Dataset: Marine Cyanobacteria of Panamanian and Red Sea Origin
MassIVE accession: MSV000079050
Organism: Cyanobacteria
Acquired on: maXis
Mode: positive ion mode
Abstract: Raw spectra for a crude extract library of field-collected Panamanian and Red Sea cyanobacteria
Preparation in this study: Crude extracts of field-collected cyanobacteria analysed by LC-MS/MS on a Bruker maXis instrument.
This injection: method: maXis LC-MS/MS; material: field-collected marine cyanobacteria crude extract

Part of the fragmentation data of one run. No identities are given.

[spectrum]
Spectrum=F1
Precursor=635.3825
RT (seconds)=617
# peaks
463.2246	67
465.2293	245
479.2468	196
480.2501	93
503.2447	139
504.2531	64
521.2496	241
537.2526	80
565.2443	1000
566.2463	212
579.2574	58
632.4183	126
633.4179	89
635.3798	181

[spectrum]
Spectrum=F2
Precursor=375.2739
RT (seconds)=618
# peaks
109.1006	91
147.1167	78
159.1159	98
163.0588	99
175.0561	113
189.0721	119
203.0890	166
211.1123	162
217.1033	99
259.1537	83
355.2930	85
373.2545	324
373.3083	100
375.2708	1000

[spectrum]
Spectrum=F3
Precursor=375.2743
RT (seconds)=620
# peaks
119.0857	106
163.0574	73
173.1282	78
175.0608	70
189.0716	135
203.0901	68
211.1544	76
229.1989	67
231.1206	90
233.1412	81
235.1496	66
373.2546	225
373.3011	102
375.2722	1000

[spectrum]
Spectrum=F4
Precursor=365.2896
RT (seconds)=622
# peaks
107.0857	101
109.0995	233
133.1020	115
135.1180	101
147.1160	106
149.1319	124
157.0995	107
163.1527	120
165.1631	111
221.0954	106
231.2092	101
321.2118	110
363.2714	691
365.2865	1000

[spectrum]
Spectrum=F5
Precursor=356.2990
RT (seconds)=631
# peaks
105.0690	170
111.1186	131
120.0430	336
123.1144	118
133.0979	124
145.1018	139
165.1595	133
171.1174	128
189.1246	119
245.2263	117
263.2384	129
341.2821	141
354.2865	289
356.2974	1000

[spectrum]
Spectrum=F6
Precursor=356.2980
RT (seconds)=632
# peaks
94.0665	165
120.0444	489
121.0464	133
123.1179	140
135.1123	136
176.1046	130
190.1235	163
230.1569	95
245.2279	191
260.1953	105
263.2417	106
353.2900	113
354.2895	287
356.2954	1000

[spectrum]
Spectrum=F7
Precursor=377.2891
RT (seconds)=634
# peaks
119.0857	107
149.1303	96
159.1112	86
161.1327	95
175.0614	94
177.1615	99
189.0734	141
191.0890	104
203.0891	169
217.1051	85
253.1886	85
374.3735	116
375.2725	607
377.2865	1000

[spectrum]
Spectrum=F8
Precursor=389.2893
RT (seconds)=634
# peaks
149.0238	102
165.0498	115
183.1234	78
187.1438	100
217.1077	106
223.0752	78
225.1653	98
231.1216	109
243.1191	102
370.2805	92
387.1979	78
387.2712	436
387.3259	168
389.2872	1000

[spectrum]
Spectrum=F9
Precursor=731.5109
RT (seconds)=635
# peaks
198.0431	208
252.2346	623
275.1991	166
282.2454	138
284.2958	153
365.2898	250
381.2664	144
461.2870	215
522.4844	169
540.4944	156
558.5067	177
713.4957	356
714.4940	241
731.5022	1000

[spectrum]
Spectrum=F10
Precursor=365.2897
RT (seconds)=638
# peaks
95.0863	159
109.0993	132
119.0837	216
121.1013	144
133.1035	152
135.1169	126
145.0997	216
149.0198	175
149.1328	136
183.1181	120
191.1779	160
349.2887	141
363.2704	391
365.2891	1000

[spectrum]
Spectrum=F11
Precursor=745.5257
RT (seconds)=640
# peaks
134.0440	129
180.0291	185
197.0557	114
197.1857	92
198.0406	139
214.2236	99
265.2148	140
275.2005	103
282.2420	127
362.2364	147
443.2724	108
727.5011	152
728.5034	96
745.5162	1000

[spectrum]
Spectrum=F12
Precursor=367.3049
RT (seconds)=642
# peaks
107.0827	97
109.1012	98
121.1006	86
123.1166	90
135.1137	97
136.1214	93
148.0938	89
149.1314	95
161.1336	115
201.1302	92
217.1950	81
313.2973	87
365.2850	595
367.3019	1000

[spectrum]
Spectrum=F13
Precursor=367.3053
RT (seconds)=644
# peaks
109.1023	336
123.1172	119
125.1304	141
137.1289	128
147.1164	119
149.1341	235
151.1487	120
163.1461	191
169.1035	132
229.1426	142
349.2887	136
365.2308	128
365.2851	846
367.3004	1000

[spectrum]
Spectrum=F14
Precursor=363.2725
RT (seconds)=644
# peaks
91.0549	212
95.0865	266
109.0982	157
134.9568	242
136.0890	205
147.1102	157
149.0231	399
157.1052	314
161.1337	184
175.1472	157
189.1663	174
361.2703	345
361.3252	628
363.2692	1000

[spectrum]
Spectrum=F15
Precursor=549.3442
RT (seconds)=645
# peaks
139.0774	106
151.0776	104
161.0598	241
179.0706	199
197.0804	213
207.0651	143
225.0769	241
251.0823	104
309.1858	115
377.1941	165
378.2018	97
489.3201	226
547.4402	132
549.3409	1000

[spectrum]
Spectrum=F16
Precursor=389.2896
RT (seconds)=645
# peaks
149.0271	79
159.1176	55
177.0723	59
178.0802	82
183.1154	55
189.0739	61
203.0888	80
217.1080	74
258.8753	54
259.1523	56
349.2955	72
387.2732	396
387.3185	82
389.2857	1000

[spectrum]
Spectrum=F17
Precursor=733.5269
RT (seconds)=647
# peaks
116.0367	136
134.0439	178
180.0303	358
184.0751	142
198.0419	208
216.0497	169
264.2309	171
265.2170	314
272.2581	248
292.2303	204
362.2339	153
407.2510	236
715.5101	150
733.5228	1000

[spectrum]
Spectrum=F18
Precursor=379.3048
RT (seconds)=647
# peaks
95.0854	87
98.9827	94
107.0853	78
135.1186	130
149.0418	113
161.1293	86
163.1496	119
177.1639	79
205.1983	78
327.3072	141
329.3150	78
377.1722	90
377.2882	731
379.3028	1000

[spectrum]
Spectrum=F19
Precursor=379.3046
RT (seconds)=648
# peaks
98.9834	100
107.0863	127
109.1005	116
121.1019	226
133.1038	86
135.1198	94
149.1323	124
163.0567	105
175.1492	160
215.1768	98
223.1577	90
231.2114	131
377.2889	576
379.3048	1000

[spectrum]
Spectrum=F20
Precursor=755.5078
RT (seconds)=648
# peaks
114.0746	72
184.0720	111
377.2864	134
379.3018	73
387.2686	86
401.2850	70
403.3066	99
411.2656	85
495.4937	122
594.4644	88
640.4794	184
641.4818	97
753.5369	75
755.5007	1000

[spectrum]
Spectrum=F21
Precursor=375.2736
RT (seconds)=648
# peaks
123.1153	202
137.0421	170
149.0441	189
157.0992	216
175.0565	245
189.0717	178
205.1955	183
217.1945	191
323.1998	172
327.2989	178
332.2074	175
355.2993	278
373.3062	264
375.2700	1000

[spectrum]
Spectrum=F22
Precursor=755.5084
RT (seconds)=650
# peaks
184.0754	97
367.2991	90
377.2864	77
379.2982	144
389.2884	81
391.2986	82
399.2696	129
494.4899	142
594.4677	143
595.4696	90
622.4684	71
640.4789	269
641.4808	189
755.5022	1000

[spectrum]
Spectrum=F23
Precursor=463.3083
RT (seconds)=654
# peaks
193.1086	66
261.1230	40
351.1737	53
367.2978	39
375.2741	49
423.2694	86
424.2758	40
425.2933	50
443.3008	49
460.3145	90
461.3108	68
461.3890	45
461.4326	49
463.3029	1000

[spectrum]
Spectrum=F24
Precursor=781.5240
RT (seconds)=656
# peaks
383.2951	57
395.2945	55
421.3607	57
524.5042	87
525.3347	63
602.5266	95
603.5397	66
620.4881	179
621.4875	79
651.4749	59
666.4971	109
666.5613	65
779.5045	63
781.5135	1000

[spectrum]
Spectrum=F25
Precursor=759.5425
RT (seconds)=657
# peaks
134.0453	102
180.0291	121
188.0545	73
198.0396	149
215.0669	81
265.2154	143
282.2444	76
292.2245	60
362.2328	173
425.2667	61
426.2517	70
443.2722	64
742.5282	70
759.5378	1000

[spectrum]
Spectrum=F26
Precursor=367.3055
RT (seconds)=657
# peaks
109.1042	56
133.0667	63
135.1140	45
137.1338	53
177.1656	59
219.2042	56
227.1751	53
233.2280	61
243.1787	59
314.2700	45
349.3407	48
365.2868	280
365.3379	47
367.3027	1000

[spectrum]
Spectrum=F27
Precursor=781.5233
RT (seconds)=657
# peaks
401.2869	65
403.2997	51
404.3037	53
411.2999	62
413.2844	72
415.3042	60
524.5057	128
566.5255	73
620.4881	63
621.4898	59
666.4930	71
778.5656	65
779.5112	86
781.5179	1000

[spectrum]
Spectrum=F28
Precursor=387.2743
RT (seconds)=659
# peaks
147.0261	358
163.0543	306
175.0602	321
187.1515	358
189.0728	511
201.0712	228
203.0907	474
217.1000	235
273.1765	287
334.7676	265
367.3034	239
369.3079	291
385.3079	496
387.2718	1000

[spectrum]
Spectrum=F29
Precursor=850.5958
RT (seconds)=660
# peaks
238.2526	167
256.2637	292
274.2767	74
286.2736	245
506.4934	111
524.5032	1000
525.5054	387
526.5079	130
542.5142	911
543.5165	338
544.5223	82
718.5470	901
719.5497	322
720.5497	113

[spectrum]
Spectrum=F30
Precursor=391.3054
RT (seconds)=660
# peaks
134.0318	72
135.1176	94
163.1491	94
171.1162	83
173.1279	76
175.0580	119
189.0746	83
203.0859	131
233.1288	89
373.2917	73
388.3922	110
389.2856	402
389.3372	99
391.3033	1000

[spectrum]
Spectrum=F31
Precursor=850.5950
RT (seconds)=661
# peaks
238.2524	190
256.2630	266
286.2744	156
506.4927	89
507.5026	48
524.5023	1000
525.5057	373
526.5088	87
542.5138	406
543.5168	150
544.5215	52
718.5457	385
719.5488	211
720.5499	45

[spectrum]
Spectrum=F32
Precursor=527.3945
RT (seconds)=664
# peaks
105.0723	67
146.1168	174
147.1150	69
149.1348	71
166.0832	73
212.1181	76
221.1953	70
223.1429	67
243.1048	65
293.1955	69
305.1593	60
413.1718	58
525.2967	168
527.3881	1000

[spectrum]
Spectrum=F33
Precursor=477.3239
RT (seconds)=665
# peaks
121.1044	56
153.0541	114
209.0996	50
262.1202	57
311.2953	71
365.1895	68
366.2025	58
379.3025	62
381.3063	71
437.2860	49
475.3315	117
475.3792	63
475.4367	84
477.3207	1000

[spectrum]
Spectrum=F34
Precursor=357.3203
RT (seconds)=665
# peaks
94.0639	171
110.1077	104
120.0421	155
137.1304	155
162.0915	140
165.1647	103
176.1083	128
177.1788	104
187.1455	108
241.1965	97
277.1607	117
299.2842	115
355.3024	991
357.3164	1000

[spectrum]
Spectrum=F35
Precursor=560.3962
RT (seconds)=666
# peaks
151.0739	244
179.0708	154
197.0818	302
236.1308	217
279.0785	146
336.1462	130
370.2343	150
381.1879	156
392.2124	126
448.2608	167
558.3181	159
558.3755	746
558.4883	211
560.3894	1000

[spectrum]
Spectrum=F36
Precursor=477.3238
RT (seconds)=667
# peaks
109.1025	19
153.0549	91
253.0700	27
311.2919	31
334.2511	21
365.1956	53
379.2996	22
381.3175	19
435.2791	25
474.3668	20
475.3214	39
475.3695	25
475.4157	40
477.3190	1000

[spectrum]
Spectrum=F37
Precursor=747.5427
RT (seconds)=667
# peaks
134.0464	100
180.0302	93
198.0404	104
215.0649	78
280.2594	61
286.2777	71
346.2590	86
348.2869	60
446.3176	61
710.5347	58
729.5195	90
730.5352	64
745.4935	88
747.5369	1000

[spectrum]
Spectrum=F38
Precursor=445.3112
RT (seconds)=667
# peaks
201.1304	63
285.1792	49
401.2807	120
402.2562	51
402.7434	47
403.2971	100
405.3104	49
411.3478	65
421.0713	49
442.4396	99
443.2914	120
443.3454	79
443.4463	52
445.3070	1000

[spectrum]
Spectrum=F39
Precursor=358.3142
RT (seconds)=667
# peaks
94.0639	268
127.0499	73
139.1524	77
149.1264	84
151.1487	69
163.1466	117
171.1129	75
177.1736	87
191.1769	75
273.0047	87
341.2817	78
342.2856	68
356.2984	162
358.3135	1000

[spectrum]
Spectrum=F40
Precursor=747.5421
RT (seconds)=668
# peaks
134.0452	193
170.0428	106
180.0274	139
188.0562	178
215.0676	119
275.2019	110
286.2731	222
362.2349	159
393.3088	93
443.2775	121
479.2911	94
729.5246	128
745.5016	112
747.5355	1000

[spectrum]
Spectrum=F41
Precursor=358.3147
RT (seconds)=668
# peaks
94.0646	48
95.0831	34
105.0317	54
120.0441	97
121.1017	38
162.0900	59
169.1012	40
190.1245	39
217.1561	45
246.1793	49
320.3346	44
341.3293	34
356.2993	132
358.3123	1000

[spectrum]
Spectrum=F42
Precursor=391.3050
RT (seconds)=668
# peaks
109.1004	59
121.0998	48
123.1164	62
135.1171	47
149.0436	59
149.1315	73
163.0576	58
163.1477	42
175.0608	44
177.0720	50
177.1609	47
389.2863	312
389.3411	59
391.3019	1000

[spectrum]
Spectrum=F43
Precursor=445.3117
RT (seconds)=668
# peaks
133.1034	100
137.1326	75
161.1256	83
174.1343	83
190.1298	66
199.7843	69
402.2860	93
403.2990	265
406.3139	135
407.2906	88
442.4406	93
443.2900	141
443.3251	136
445.3065	1000

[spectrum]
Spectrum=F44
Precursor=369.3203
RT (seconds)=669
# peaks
107.0864	96
109.0989	172
110.1062	70
111.0550	57
121.0983	99
129.0740	57
137.1326	75
147.0829	77
151.1463	142
207.2156	62
328.1377	59
367.1743	75
367.3029	974
369.3166	1000

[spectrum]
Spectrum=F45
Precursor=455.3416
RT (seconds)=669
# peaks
153.0540	1000
154.0586	94
171.0658	218
171.1189	78
172.0661	100
283.1930	253
411.2776	64
413.2776	119
414.2917	68
415.3006	177
452.3451	68
453.3248	136
453.4247	74
455.3446	156

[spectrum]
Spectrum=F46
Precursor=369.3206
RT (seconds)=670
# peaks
95.0857	155
121.1031	88
123.1155	166
157.1022	98
159.1161	94
164.1463	75
175.1151	148
188.1522	74
203.1803	74
247.2429	77
349.2805	100
351.3067	74
367.3018	808
369.3163	1000

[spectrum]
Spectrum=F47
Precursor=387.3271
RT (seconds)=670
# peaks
107.0900	332
111.1158	310
131.0841	359
157.0936	299
163.0565	326
185.1373	304
203.1787	304
205.1053	332
217.1075	359
337.1548	310
384.3255	636
385.2305	554
385.3135	1000
387.3258	717

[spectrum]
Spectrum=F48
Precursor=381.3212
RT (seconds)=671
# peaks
109.1020	68
135.1146	62
149.1306	84
155.0883	49
172.0436	51
177.1587	56
219.2123	66
233.2221	47
275.2730	63
317.3183	52
324.7491	49
367.3106	64
379.3030	685
381.3175	1000

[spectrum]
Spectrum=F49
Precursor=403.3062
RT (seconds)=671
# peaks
105.0678	95
109.0995	85
123.1162	126
163.1507	87
175.0588	95
187.1459	83
189.0694	82
353.3170	115
356.3463	86
384.3303	74
401.2850	410
401.3413	140
401.3845	88
403.3016	1000

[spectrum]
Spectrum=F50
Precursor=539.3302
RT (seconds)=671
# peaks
106.0716	69
180.0732	61
185.1363	68
193.0863	58
197.0793	115
236.1208	82
254.1378	85
255.1434	55
257.1624	56
289.1326	296
537.3868	57
537.4525	69
537.4872	67
539.3231	1000

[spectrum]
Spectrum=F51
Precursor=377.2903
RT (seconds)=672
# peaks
107.0838	383
147.1186	387
149.1294	342
157.1025	325
159.1148	276
177.1620	321
187.1523	296
189.1617	304
203.1774	276
329.3213	284
361.2955	370
375.2742	362
375.3377	856
377.2872	1000

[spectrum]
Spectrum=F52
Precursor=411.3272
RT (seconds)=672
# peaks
109.0998	778
117.0740	373
128.0616	443
145.1198	399
155.0852	525
173.1327	512
203.1807	437
209.1294	386
229.1137	392
239.1971	367
369.2034	519
393.3481	449
395.2901	386
409.3104	1000

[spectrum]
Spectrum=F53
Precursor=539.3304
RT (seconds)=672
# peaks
109.1029	38
236.1288	33
254.1403	91
255.1339	58
289.1333	365
290.1355	63
351.1632	37
536.4373	41
536.5317	33
537.2880	33
537.3917	50
537.4603	41
537.5173	36
539.3268	1000

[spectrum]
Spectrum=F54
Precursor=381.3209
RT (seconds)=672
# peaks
102.0508	42
109.0995	48
123.1130	47
135.1146	54
137.0954	43
149.1336	67
163.1441	54
171.1179	47
219.2088	54
245.2140	59
331.3294	57
361.2950	64
379.3027	712
381.3169	1000

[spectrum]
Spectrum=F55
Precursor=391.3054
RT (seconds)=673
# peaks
109.1038	72
133.1010	166
147.1153	75
149.0248	178
150.1362	72
161.0407	104
165.1594	87
177.0746	76
189.0722	141
203.0916	80
219.2153	99
259.1524	74
389.2878	237
391.3022	1000

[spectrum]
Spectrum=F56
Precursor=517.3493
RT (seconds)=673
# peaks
89.9971	53
161.1232	54
293.0938	865
294.0966	207
349.1553	425
405.2169	1000
406.2202	435
407.2235	77
461.2837	255
463.2834	57
514.4090	52
514.4941	63
515.3533	123
515.4176	79

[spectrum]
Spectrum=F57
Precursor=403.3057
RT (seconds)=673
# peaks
109.0989	123
123.1159	136
144.0939	111
147.1176	109
149.1293	133
161.0413	170
163.0570	118
216.0876	110
231.1216	141
259.1532	139
400.3665	119
401.2860	372
401.3387	149
403.3030	1000

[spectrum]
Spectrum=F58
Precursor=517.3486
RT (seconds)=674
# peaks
264.1752	36
293.0939	639
294.0970	133
349.1568	228
350.1603	118
405.2191	1000
406.2228	222
407.2256	45
461.2802	145
462.2804	57
463.2915	38
514.4379	42
515.3419	52
515.4451	62

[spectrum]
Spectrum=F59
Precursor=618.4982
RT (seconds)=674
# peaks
100.0379	120
118.0515	126
272.2569	181
310.2383	222
328.2449	157
347.2612	131
349.1561	181
405.2188	161
461.2798	290
582.4692	128
583.4765	117
600.4842	314
601.4853	119
618.4919	1000

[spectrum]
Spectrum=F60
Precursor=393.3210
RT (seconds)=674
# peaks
93.0681	80
105.0698	101
109.0996	109
149.0244	192
153.0525	147
167.0364	78
191.1782	89
209.1341	76
341.3187	73
342.3238	73
343.3314	81
391.3039	1000
391.3519	162
393.3174	943

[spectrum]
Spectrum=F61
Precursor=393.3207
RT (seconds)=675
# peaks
107.0853	92
109.0992	149
119.0851	110
125.0614	88
135.1148	133
149.0235	276
153.0544	120
163.1479	99
171.0645	118
185.1319	89
189.1619	115
343.3349	97
391.3001	724
393.3179	1000

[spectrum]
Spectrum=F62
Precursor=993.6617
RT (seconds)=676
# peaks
153.0518	70
289.1330	62
405.2168	41
417.2870	56
462.2856	44
472.3364	41
477.3183	1000
478.3207	270
479.3255	87
479.4258	42
539.3218	100
540.3276	56
541.3198	56
560.3854	56

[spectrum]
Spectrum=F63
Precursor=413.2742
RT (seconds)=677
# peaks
105.0691	116
133.1027	115
155.0835	131
161.1287	104
175.0571	110
255.2058	110
301.1378	110
302.1409	116
373.3059	126
393.3051	136
410.3388	110
411.2791	128
411.3278	202
413.2693	1000

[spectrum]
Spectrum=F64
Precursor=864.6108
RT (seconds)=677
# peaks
238.2522	132
256.2640	246
300.2862	160
471.3499	126
477.3181	604
478.3196	216
520.5090	134
538.5189	1000
539.5196	269
556.5299	480
557.5353	316
732.5615	993
733.5597	357
734.5617	127

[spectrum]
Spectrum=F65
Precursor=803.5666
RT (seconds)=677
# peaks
301.1426	109
413.2666	1000
414.2696	266
415.2705	87
803.5621	59

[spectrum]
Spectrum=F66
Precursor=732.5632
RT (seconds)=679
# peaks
244.2248	147
245.2265	139
249.2222	170
266.2512	122
292.3003	164
310.3085	342
518.4887	293
536.5036	679
537.5071	322
554.5153	1000
555.5162	428
556.5253	155
713.5331	159
730.5422	221

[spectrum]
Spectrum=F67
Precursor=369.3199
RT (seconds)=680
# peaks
95.0839	145
101.0593	291
121.1048	98
127.0377	141
129.0543	238
135.1139	100
147.0826	138
177.1628	150
254.1606	98
257.1721	108
349.3397	98
351.3589	86
367.3008	811
369.3174	1000

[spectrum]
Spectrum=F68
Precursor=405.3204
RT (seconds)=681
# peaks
147.1194	86
149.0430	88
149.1299	107
177.0744	82
183.1177	82
221.1452	90
233.2258	82
242.1590	101
385.3390	95
402.4017	133
403.3012	555
403.3656	82
403.4122	93
405.3180	1000

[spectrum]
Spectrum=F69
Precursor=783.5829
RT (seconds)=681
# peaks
301.1401	95
391.2832	360
392.2881	88
393.3003	401
394.3042	154
395.3291	111
397.3111	38
413.2659	1000
414.2679	269
415.2734	76
524.5052	73
783.5825	52

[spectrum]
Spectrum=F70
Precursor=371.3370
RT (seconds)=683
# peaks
97.1036	79
99.0442	149
109.1019	68
125.1315	53
127.0399	568
129.0578	102
137.1325	64
143.0859	73
144.8589	53
145.0482	90
288.1438	74
369.2549	77
369.3209	385
371.3342	1000

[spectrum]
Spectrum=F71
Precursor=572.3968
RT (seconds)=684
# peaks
174.1317	126
202.1194	126
248.1294	133
266.1344	138
348.1443	112
400.2544	127
460.2645	157
512.3773	126
569.4374	146
570.3069	133
570.3522	123
570.4313	123
570.5011	99
572.3910	1000

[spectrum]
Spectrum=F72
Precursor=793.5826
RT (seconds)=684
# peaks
149.0234	167
391.2841	434
392.2856	188
401.2826	159
403.3013	540
403.3574	142
405.3191	350
406.3155	143
407.3347	160
413.2669	1000
414.2679	573
415.2698	151
423.3237	122
427.3004	144

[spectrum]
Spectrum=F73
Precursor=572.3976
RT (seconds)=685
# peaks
175.1127	53
202.1228	159
220.1327	62
248.1285	137
266.1367	73
288.1182	80
348.1437	93
400.2457	173
401.2464	54
460.2667	99
512.3629	105
569.4307	62
570.4992	58
572.3911	1000

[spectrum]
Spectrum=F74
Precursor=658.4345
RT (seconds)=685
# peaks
228.1369	92
246.1492	176
247.1481	75
256.1334	72
274.1449	132
292.1563	136
374.1534	167
486.2846	155
546.2996	82
547.3040	72
598.4075	147
599.4094	70
655.4601	98
658.4281	1000

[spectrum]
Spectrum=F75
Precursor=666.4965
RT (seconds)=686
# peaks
179.0712	87
243.1846	80
311.2998	122
330.7801	75
368.2411	75
439.2020	75
646.4388	76
663.3991	84
663.4813	174
664.2885	74
664.4066	119
664.4663	74
664.5931	82
666.4873	1000

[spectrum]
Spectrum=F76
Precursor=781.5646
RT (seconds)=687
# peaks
146.1196	112
379.2989	116
383.3269	115
389.2879	115
391.2844	735
392.2850	270
393.3115	187
403.3001	162
405.3204	104
413.2661	1000
414.2665	305
415.3032	237
441.3135	104
524.5093	216

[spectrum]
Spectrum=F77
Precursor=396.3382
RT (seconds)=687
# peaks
95.0859	221
109.1026	386
137.1329	302
147.0793	214
163.1467	190
171.1175	212
185.1367	188
205.1897	167
213.1221	169
338.3413	238
359.3241	169
393.3215	460
394.3214	1000
396.3351	929

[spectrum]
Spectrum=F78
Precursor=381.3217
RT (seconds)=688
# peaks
95.0851	65
107.0853	58
109.1005	132
111.1159	54
123.1184	58
133.1021	58
135.1137	95
161.0980	62
163.1458	78
191.1776	70
331.3350	58
363.3624	50
379.3009	176
381.3200	1000

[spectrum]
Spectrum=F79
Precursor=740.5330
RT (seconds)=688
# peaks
207.0676	51
253.0758	63
338.3411	47
401.2794	51
403.3016	157
405.3196	319
406.3183	114
407.3444	80
495.3376	48
502.4465	67
564.4957	279
565.5056	138
738.5981	43
740.5295	1000

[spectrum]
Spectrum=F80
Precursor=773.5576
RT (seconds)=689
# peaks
95.0834	109
170.0411	118
180.0287	130
265.2126	240
371.3381	126
381.3152	140
393.3160	160
395.3361	113
404.3030	136
407.3329	122
408.2318	117
755.5444	127
756.5426	148
773.5500	1000

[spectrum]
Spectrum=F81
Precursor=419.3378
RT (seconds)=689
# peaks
109.1019	124
155.0818	89
159.1154	100
177.0780	87
189.1631	114
217.1021	124
257.2169	113
379.3070	114
403.3932	110
416.3127	103
416.4238	166
417.3170	1000
417.4227	125
419.3321	992

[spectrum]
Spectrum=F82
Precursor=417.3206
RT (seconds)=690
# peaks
175.0557	155
187.1458	110
217.1905	160
219.2095	122
245.1343	183
273.1650	141
314.3015	100
365.3224	101
369.3552	110
399.3558	118
414.2719	154
415.2998	641
415.3538	113
417.3180	1000

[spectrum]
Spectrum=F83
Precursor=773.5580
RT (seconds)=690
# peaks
134.0447	179
180.0261	207
188.0587	186
198.0391	256
242.0678	140
265.2160	213
292.2312	156
362.2348	230
375.3201	146
381.3163	172
393.3156	187
395.3367	172
405.3147	157
773.5507	1000

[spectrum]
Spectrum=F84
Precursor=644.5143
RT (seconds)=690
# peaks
100.0381	236
118.0491	207
263.2386	278
273.1918	217
281.1422	298
298.2754	239
311.2298	246
477.3293	285
478.3218	278
603.3520	210
641.3413	265
641.4994	226
642.4679	262
644.5098	1000

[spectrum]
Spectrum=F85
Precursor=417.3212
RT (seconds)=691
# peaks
107.0871	78
109.0995	58
121.1044	64
161.0338	63
163.0591	71
205.1983	61
245.2225	64
259.1561	67
371.3253	85
399.3672	70
403.3184	59
414.4140	71
415.3008	509
417.3187	1000

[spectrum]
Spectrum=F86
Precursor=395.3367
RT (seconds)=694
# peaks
95.0860	68
107.0827	41
109.1020	69
123.1189	54
135.1145	66
137.1306	66
149.1339	82
151.1507	72
159.1126	45
201.1644	44
377.3218	45
393.2153	91
393.3180	661
395.3329	1000

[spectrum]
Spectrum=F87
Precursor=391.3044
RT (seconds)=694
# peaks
109.1012	98
147.1203	125
149.0239	586
149.1304	128
150.0253	109
151.1549	116
163.1450	105
167.0345	104
217.1987	96
371.3281	112
388.3562	140
389.2929	131
389.3615	125
391.3030	1000

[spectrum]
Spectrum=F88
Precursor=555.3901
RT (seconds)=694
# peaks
146.1214	138
147.1155	137
235.1486	124
511.4302	104
512.3841	103
552.3610	97
552.4193	194
552.5414	100
553.2855	116
553.3235	184
553.3705	101
553.4626	167
553.5556	172
555.3854	1000

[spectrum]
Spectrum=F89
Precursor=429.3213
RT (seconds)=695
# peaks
161.0446	103
187.1391	88
215.0889	107
229.1940	88
231.1159	109
301.2362	91
385.3424	88
391.3095	92
411.3502	89
426.4011	109
427.1946	101
427.2991	544
427.3582	235
429.3203	1000

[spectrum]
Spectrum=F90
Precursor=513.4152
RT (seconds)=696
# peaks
169.0985	86
175.0648	91
198.8411	70
415.2963	100
416.3117	84
417.3201	149
419.3330	98
472.3333	87
475.3532	91
510.4970	179
511.3667	284
511.4565	89
511.5033	217
513.4133	1000

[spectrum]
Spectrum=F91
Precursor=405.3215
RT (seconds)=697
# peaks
119.0872	46
123.1177	46
135.1140	59
137.1341	65
149.1357	52
159.1183	46
163.0576	60
165.0737	49
177.1599	49
189.0753	46
191.1791	50
245.1385	53
403.3031	313
405.3197	1000
